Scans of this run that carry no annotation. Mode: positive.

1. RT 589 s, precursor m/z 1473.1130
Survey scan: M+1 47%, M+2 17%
Tall (> 30 %) at m/z 184.0736.
Short (≤ 10 %) at m/z 185.0770.

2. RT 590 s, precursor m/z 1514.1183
Tall (> 30 %) at m/z 184.0736.

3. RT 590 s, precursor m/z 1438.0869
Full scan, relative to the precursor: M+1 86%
Tall (> 30 %) at m/z 184.0737.
Short (≤ 10 %) at m/z 706.5393 / 732.5567.

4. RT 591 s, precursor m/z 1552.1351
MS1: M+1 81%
Tall (> 30 %) at m/z 184.0736.

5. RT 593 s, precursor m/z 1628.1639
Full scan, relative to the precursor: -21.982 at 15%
Tall (> 30 %) at m/z 184.0736.

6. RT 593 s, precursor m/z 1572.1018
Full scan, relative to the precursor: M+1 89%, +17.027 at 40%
Tall (> 30 %) at m/z 184.0736.

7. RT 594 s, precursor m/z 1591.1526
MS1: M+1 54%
Tall (> 30 %) at m/z 184.0737.
Short (≤ 10 %) at m/z 185.0772.

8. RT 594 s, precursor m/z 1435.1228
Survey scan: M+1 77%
Tall (> 30 %) at m/z 184.0736.

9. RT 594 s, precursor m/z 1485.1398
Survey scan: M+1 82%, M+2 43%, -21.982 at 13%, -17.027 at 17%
Tall (> 30 %) at m/z 184.0736.

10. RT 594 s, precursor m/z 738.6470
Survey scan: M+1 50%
Tall (> 30 %) at m/z 184.0736.
Short (≤ 10 %) at m/z 86.0971.

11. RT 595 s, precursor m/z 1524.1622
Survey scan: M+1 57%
Tall (> 30 %) at m/z 184.0736.
Short (≤ 10 %) at m/z 185.0771.

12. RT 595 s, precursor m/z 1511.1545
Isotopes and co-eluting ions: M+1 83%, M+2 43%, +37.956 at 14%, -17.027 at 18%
Tall (> 30 %) at m/z 184.0736.

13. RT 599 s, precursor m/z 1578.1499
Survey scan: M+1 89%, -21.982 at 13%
Tall (> 30 %) at m/z 184.0736.
Short (≤ 10 %) at m/z 820.5847.

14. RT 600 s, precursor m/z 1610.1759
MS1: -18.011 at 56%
Tall (> 30 %) at m/z 184.0736.
Short (≤ 10 %) at m/z 852.6132.

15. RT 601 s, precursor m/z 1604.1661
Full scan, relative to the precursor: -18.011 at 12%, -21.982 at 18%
Tall (> 30 %) at m/z 184.0736.
Short (≤ 10 %) at m/z 125.0002.

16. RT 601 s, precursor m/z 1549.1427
Tall (> 30 %) at m/z 184.0736.
Short (≤ 10 %) at m/z 185.0771.

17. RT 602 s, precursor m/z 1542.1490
Tall (> 30 %) at m/z 184.0737.

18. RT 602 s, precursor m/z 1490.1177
Tall (> 30 %) at m/z 184.0736.
Short (≤ 10 %) at m/z 732.5558.

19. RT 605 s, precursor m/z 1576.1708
Tall (> 30 %) at m/z 184.0736.

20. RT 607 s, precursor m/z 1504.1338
Tall (> 30 %) at m/z 184.0736.

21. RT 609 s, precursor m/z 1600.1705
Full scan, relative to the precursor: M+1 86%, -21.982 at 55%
Tall (> 30 %) at m/z 184.0736.

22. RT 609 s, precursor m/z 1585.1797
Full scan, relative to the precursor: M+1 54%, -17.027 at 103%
Tall (> 30 %) at m/z 184.0737.
Short (≤ 10 %) at m/z 185.0772.

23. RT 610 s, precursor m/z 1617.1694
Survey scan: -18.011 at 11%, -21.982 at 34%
Tall (> 30 %) at m/z 184.0737.
Short (≤ 10 %) at m/z 125.0004 / 185.0773.

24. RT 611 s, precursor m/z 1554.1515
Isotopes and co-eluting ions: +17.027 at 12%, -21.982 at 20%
Tall (> 30 %) at m/z 184.0736.

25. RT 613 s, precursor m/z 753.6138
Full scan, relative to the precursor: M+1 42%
Tall (> 30 %) at m/z 184.0736.
Short (≤ 10 %) at m/z 86.0970.

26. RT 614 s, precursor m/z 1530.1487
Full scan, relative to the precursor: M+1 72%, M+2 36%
Tall (> 30 %) at m/z 184.0737.

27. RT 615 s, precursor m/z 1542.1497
Tall (> 30 %) at m/z 184.0737.

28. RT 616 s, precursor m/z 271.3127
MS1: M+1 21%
Tall (> 30 %) at m/z 271.3127.
Short (≤ 10 %) at m/z 82.0658 / 96.0814 / 215.1207 / 215.1414.

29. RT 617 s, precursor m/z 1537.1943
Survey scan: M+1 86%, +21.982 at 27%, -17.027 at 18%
Tall (> 30 %) at m/z 184.0737.
Short (≤ 10 %) at m/z 753.6143 / 784.5863.

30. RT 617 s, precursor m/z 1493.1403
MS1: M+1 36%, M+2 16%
Tall (> 30 %) at m/z 184.0736.
Short (≤ 10 %) at m/z 185.0770.

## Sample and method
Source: Danio rerio
Instrument: Thermo Q Exactive HF-X Orbitrap
Sample: method: reversed phase C18, positive/negative switching, lipidomics; material: muscle; genotype: tango2 mutant; time: 4 weeks; chromatography: Reversed phase; ACQUITY UPLC BEH C18 (100 x 2.1mm,1.7um)
Dataset: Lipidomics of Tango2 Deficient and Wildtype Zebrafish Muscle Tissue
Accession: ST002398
